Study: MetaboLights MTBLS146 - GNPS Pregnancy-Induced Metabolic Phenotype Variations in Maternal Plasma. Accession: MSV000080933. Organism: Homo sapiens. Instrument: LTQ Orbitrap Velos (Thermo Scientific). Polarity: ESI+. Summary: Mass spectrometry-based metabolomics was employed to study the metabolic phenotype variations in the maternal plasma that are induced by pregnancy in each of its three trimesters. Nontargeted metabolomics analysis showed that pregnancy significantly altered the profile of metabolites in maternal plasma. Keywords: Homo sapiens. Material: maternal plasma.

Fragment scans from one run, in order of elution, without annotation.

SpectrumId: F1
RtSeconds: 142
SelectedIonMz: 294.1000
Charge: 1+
x: [160.064, 161.048, 132.092, 248.116, 133.100, 247.119]
relInt: [1000, 675, 167, 111, 87, 72]

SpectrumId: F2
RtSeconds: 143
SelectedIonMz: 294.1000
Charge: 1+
x: [160.092, 161.062, 132.074, 248.130, 133.098, 247.098]
relInt: [1000, 771, 189, 121, 100, 68]

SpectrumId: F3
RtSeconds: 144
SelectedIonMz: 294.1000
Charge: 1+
x: [160.063, 161.086, 132.098, 248.141, 133.110, 247.181]
relInt: [1000, 664, 177, 107, 88, 77]

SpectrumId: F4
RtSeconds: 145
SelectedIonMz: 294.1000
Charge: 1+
x: [160.082, 161.071, 132.115, 248.151, 133.107, 247.138]
relInt: [1000, 609, 181, 97, 81, 74]

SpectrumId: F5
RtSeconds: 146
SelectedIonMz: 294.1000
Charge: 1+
x: [160.145, 161.113, 132.141, 248.187, 133.143, 247.143]
relInt: [1000, 874, 190, 126, 96, 62]

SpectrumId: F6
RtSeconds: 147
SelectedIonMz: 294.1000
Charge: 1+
x: [160.097, 161.072, 132.091, 248.145, 247.160, 133.104]
relInt: [1000, 540, 180, 84, 74, 63]

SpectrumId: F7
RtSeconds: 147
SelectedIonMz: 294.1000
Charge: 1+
x: [160.091, 161.058, 132.117, 248.128, 133.116, 247.125]
relInt: [1000, 801, 174, 142, 114, 57]

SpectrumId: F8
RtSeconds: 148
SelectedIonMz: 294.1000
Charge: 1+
x: [160.103, 161.082, 132.108, 248.174, 133.107, 247.143]
relInt: [1000, 750, 182, 122, 105, 60]

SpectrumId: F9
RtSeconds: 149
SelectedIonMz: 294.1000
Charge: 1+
x: [160.074, 161.069, 132.119, 248.164, 133.089, 247.176]
relInt: [1000, 722, 178, 114, 93, 71]

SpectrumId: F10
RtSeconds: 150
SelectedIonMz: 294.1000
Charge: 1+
x: [160.036, 161.039, 132.098, 248.142, 133.078, 247.152]
relInt: [1000, 790, 194, 111, 105, 63]

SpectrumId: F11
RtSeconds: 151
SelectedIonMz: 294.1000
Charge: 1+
x: [160.093, 161.064, 132.076, 248.153, 133.074, 247.151]
relInt: [1000, 665, 179, 95, 86, 69]

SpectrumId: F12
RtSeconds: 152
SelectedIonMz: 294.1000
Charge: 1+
x: [160.099, 161.059, 132.129, 248.180, 133.126, 247.155]
relInt: [1000, 823, 177, 118, 99, 70]

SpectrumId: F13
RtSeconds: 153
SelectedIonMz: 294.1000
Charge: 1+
x: [160.086, 161.065, 132.098, 248.147, 133.113, 247.147]
relInt: [1000, 697, 174, 115, 88, 73]

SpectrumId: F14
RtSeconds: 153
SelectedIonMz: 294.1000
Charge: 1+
x: [160.035, 161.048, 132.107, 248.135, 133.109, 247.170]
relInt: [1000, 710, 173, 113, 97, 66]

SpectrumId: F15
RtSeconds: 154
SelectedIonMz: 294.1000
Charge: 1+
x: [160.079, 161.075, 132.107, 248.164, 133.125, 247.132]
relInt: [1000, 661, 168, 85, 82, 69]

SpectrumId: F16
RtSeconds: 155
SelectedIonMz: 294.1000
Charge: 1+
x: [160.063, 161.040, 132.069, 248.122, 133.093, 247.112]
relInt: [1000, 758, 186, 116, 103, 68]

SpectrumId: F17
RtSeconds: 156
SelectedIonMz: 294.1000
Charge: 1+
x: [160.088, 161.072, 132.114, 248.154, 133.092, 247.152]
relInt: [1000, 540, 195, 86, 73, 69]

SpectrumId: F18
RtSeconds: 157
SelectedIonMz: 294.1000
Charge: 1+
x: [160.079, 161.062, 132.101, 248.125, 133.077, 247.098]
relInt: [1000, 572, 188, 89, 88, 80]

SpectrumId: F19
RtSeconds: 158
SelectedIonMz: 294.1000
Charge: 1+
x: [160.084, 161.041, 132.102, 248.120, 247.162, 133.104]
relInt: [1000, 567, 165, 92, 71, 66]

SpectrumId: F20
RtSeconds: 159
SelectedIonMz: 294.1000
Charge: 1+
x: [160.066, 161.066, 132.096, 248.128, 133.083, 247.148]
relInt: [1000, 575, 173, 93, 74, 71]

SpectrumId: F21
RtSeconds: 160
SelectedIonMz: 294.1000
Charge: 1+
x: [160.089, 161.055, 132.098, 248.119, 133.084, 247.108]
relInt: [1000, 770, 183, 114, 96, 53]

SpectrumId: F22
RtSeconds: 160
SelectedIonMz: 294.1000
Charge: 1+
x: [160.110, 161.083, 132.120, 248.147, 133.117, 247.164]
relInt: [1000, 787, 179, 131, 98, 58]

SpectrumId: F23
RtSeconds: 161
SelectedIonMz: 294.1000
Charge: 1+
x: [160.054, 161.043, 132.070, 248.124, 247.081, 133.065]
relInt: [1000, 512, 176, 85, 77, 68]

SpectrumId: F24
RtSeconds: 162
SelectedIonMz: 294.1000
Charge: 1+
x: [160.093, 161.081, 132.106, 248.136, 133.104, 247.135]
relInt: [1000, 724, 173, 109, 88, 67]

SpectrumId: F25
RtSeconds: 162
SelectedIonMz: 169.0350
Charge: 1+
x: [141.080, 152.035, 151.104, 126.097, 123.152, 125.149, 142.060, 137.085, 127.027, 133.072, 99.101, 150.178]
relInt: [1000, 357, 115, 68, 50, 26, 23, 23, 23, 14, 12, 12]

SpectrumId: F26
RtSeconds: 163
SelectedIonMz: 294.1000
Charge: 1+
x: [160.074, 161.102, 132.086, 248.176, 133.108, 247.189]
relInt: [1000, 701, 189, 112, 92, 74]

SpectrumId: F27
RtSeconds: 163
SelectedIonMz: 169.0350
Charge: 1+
x: [141.089, 152.060, 151.099, 123.080, 142.070, 137.111, 127.129, 133.171, 109.132, 153.133]
relInt: [1000, 319, 118, 44, 32, 26, 25, 19, 16, 11]

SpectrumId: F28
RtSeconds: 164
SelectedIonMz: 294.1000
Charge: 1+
x: [160.076, 161.086, 132.111, 247.168, 248.156, 133.101]
relInt: [1000, 499, 171, 69, 68, 66]

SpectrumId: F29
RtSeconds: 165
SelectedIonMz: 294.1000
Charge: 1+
x: [160.119, 161.098, 132.126, 248.190, 133.136, 247.147]
relInt: [1000, 731, 186, 104, 95, 68]

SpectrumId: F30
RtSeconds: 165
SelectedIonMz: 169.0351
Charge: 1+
x: [141.026, 152.003, 151.102, 126.140, 123.144, 125.093, 137.022, 142.072, 109.145, 133.145, 81.117, 111.110]
relInt: [1000, 308, 108, 79, 38, 30, 27, 26, 19, 11, 11, 10]

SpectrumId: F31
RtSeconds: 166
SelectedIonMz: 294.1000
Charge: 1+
x: [160.067, 161.087, 132.114, 248.172, 133.108, 247.165]
relInt: [1000, 767, 168, 122, 87, 61]

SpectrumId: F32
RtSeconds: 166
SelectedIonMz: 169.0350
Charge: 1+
x: [141.058, 152.008, 151.105, 126.106, 123.047, 142.140, 125.098, 127.158, 137.058, 95.112, 153.067, 139.154]
relInt: [1000, 333, 118, 90, 41, 35, 31, 26, 17, 13, 11, 10]

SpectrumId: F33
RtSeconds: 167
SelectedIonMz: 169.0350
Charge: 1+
x: [141.069, 152.054, 151.109, 126.080, 123.117, 125.154, 142.054, 137.108, 99.127, 150.118]
relInt: [1000, 338, 115, 72, 48, 44, 30, 27, 15, 12]

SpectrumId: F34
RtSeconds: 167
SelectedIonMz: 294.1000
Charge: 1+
x: [160.051, 161.055, 132.089, 248.108, 133.102, 247.156]
relInt: [1000, 668, 181, 99, 87, 61]

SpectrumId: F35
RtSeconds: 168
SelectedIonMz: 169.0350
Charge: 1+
x: [141.083, 152.059, 151.137, 126.089, 142.130, 137.058, 127.123, 153.119]
relInt: [1000, 341, 109, 80, 38, 23, 18, 14]

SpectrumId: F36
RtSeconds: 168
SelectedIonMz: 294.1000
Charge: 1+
x: [160.080, 161.060, 132.084, 248.113, 133.084, 247.096]
relInt: [1000, 666, 173, 117, 87, 69]

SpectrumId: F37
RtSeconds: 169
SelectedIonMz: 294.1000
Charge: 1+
x: [160.087, 161.080, 132.118, 248.151, 133.107, 247.141]
relInt: [1000, 704, 178, 122, 93, 72]

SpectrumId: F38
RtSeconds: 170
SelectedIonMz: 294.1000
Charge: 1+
x: [160.050, 161.035, 132.074, 248.108, 247.175, 133.091]
relInt: [1000, 559, 182, 98, 78, 70]

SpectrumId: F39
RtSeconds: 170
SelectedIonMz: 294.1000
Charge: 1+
x: [160.048, 161.046, 132.080, 248.131, 133.090, 247.152]
relInt: [1000, 642, 172, 110, 91, 80]

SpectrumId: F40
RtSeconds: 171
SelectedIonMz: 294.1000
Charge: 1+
x: [160.109, 161.075, 132.108, 248.190, 133.114, 247.141]
relInt: [1000, 685, 181, 108, 96, 66]

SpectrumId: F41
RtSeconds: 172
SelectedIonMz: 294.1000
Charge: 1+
x: [160.074, 161.052, 132.078, 248.136, 133.096, 247.094]
relInt: [1000, 769, 177, 122, 104, 62]

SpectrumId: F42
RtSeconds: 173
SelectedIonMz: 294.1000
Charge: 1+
x: [160.074, 161.075, 132.094, 247.121, 248.165, 133.098]
relInt: [1000, 560, 185, 87, 86, 68]

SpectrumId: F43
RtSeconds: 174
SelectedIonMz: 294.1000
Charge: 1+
x: [160.119, 161.096, 132.105, 248.167, 133.078, 247.153]
relInt: [1000, 746, 184, 121, 94, 71]

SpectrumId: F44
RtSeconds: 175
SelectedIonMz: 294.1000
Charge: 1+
x: [160.083, 161.075, 132.111, 248.183, 247.184, 133.136]
relInt: [1000, 535, 168, 84, 77, 75]

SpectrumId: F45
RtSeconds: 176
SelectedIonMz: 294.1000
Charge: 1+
x: [160.110, 161.104, 132.130, 248.169, 133.122, 247.176]
relInt: [1000, 759, 182, 142, 99, 64]

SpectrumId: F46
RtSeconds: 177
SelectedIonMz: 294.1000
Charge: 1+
x: [160.075, 161.062, 132.081, 248.156, 133.103, 247.144]
relInt: [1000, 685, 177, 109, 80, 65]

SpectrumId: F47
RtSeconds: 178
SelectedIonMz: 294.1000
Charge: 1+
x: [160.074, 161.079, 132.105, 248.150, 247.165, 133.129]
relInt: [1000, 554, 171, 91, 77, 74]

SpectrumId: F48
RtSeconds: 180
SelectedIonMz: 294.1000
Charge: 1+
x: [160.072, 161.033, 132.087, 248.132, 247.147, 133.094]
relInt: [1000, 622, 178, 105, 73, 71]

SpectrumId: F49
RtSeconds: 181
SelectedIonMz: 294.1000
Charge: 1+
x: [160.046, 161.049, 132.076, 248.123, 133.072, 247.088]
relInt: [1000, 655, 180, 98, 90, 68]

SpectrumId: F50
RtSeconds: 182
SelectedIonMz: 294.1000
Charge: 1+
x: [160.086, 161.056, 132.084, 248.153, 247.106, 133.107]
relInt: [1000, 503, 171, 90, 69, 52]

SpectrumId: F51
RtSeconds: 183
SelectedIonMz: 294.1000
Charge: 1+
x: [160.056, 161.044, 132.081, 248.111, 133.076, 247.122]
relInt: [1000, 610, 179, 92, 82, 65]
